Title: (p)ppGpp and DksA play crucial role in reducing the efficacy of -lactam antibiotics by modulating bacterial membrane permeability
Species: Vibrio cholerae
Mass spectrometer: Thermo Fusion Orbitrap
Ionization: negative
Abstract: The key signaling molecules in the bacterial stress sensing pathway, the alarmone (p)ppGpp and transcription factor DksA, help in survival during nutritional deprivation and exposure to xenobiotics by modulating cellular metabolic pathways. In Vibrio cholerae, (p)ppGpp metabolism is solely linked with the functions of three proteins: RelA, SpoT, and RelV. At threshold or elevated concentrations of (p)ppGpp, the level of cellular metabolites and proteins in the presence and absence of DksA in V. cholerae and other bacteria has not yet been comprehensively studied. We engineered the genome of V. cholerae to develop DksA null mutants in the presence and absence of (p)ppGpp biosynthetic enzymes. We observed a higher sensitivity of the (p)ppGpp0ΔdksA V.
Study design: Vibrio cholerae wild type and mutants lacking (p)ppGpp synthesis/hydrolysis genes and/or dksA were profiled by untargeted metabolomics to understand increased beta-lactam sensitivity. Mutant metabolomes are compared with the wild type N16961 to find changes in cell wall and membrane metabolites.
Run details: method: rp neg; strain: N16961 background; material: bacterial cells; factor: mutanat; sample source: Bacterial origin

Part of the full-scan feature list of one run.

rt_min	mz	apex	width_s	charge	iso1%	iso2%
7.46	139.0030	2.9e3	16	-	-	-
7.49	204.9567	1.1e4	108	-	-	-
7.49	598.8542	5.4e3	81	-	-	-
7.49	352.8538	4.5e3	34	-	-	-
7.49	272.9121	4.4e3	25	-	-	-
7.49	172.9413	3.8e3	35	-	-	-
7.49	127.0763	3.3e3	19	-	-	-
7.52	170.8332	2.2e4	268	-	-	-
7.52	344.9115	7.0e3	122	-	-	-
7.52	230.9000	5.0e3	57	-	-	-
7.52	217.9524	4.3e3	21	-	-	-
7.55	154.9741	2.9e4	163	-	-	-
7.55	91.0146	1.4e4	11	-	-	-
7.55	472.2416	1.2e4	5	-	-	-
7.55	90.9954	1.1e4	34	-	-	-
7.55	267.0100	6.7e3	67	-	-	-
7.55	200.9979	6.5e3	53	-	-	-
7.55	498.9161	6.4e3	60	-	-	-
7.55	417.8998	5.4e3	103	-	-	-
7.55	222.9837	5.3e3	69	-	-	-
7.55	457.8799	5.1e3	12	-	-	-
7.58	179.0349	9.2e3	21	-	-	-
7.58	91.2349	7.1e3	19	-	-	-
7.58	748.4000	4.9e3	7	-	-	-
7.58	159.9818	4.1e3	14	-	-	-
7.61	358.1985	1.8e4	7	-	-	-
7.61	940.9557	6.3e3	9	-	-	-
7.61	264.9917	6.2e3	28	-	-	-
7.61	245.9844	6.2e3	46	-	-	-
7.61	103.9200	5.4e3	30	-	-	-
7.61	444.8913	5.3e3	18	-	-	-
7.61	227.8945	4.6e3	25	-	-	-
7.61	321.9044	3.9e3	34	-	-	-
7.61	185.9112	3.3e3	21	-	-	-
7.64	260.0046	7.4e3	66	-	-	-
7.64	233.8612	5.5e3	32	-	-	-
7.64	435.9061	5.0e3	16	-	-	-
7.64	595.8595	4.8e3	101	-	-	-
7.64	201.0769	4.1e3	14	-	-	-
7.64	212.9982	3.6e3	12	-	-	-
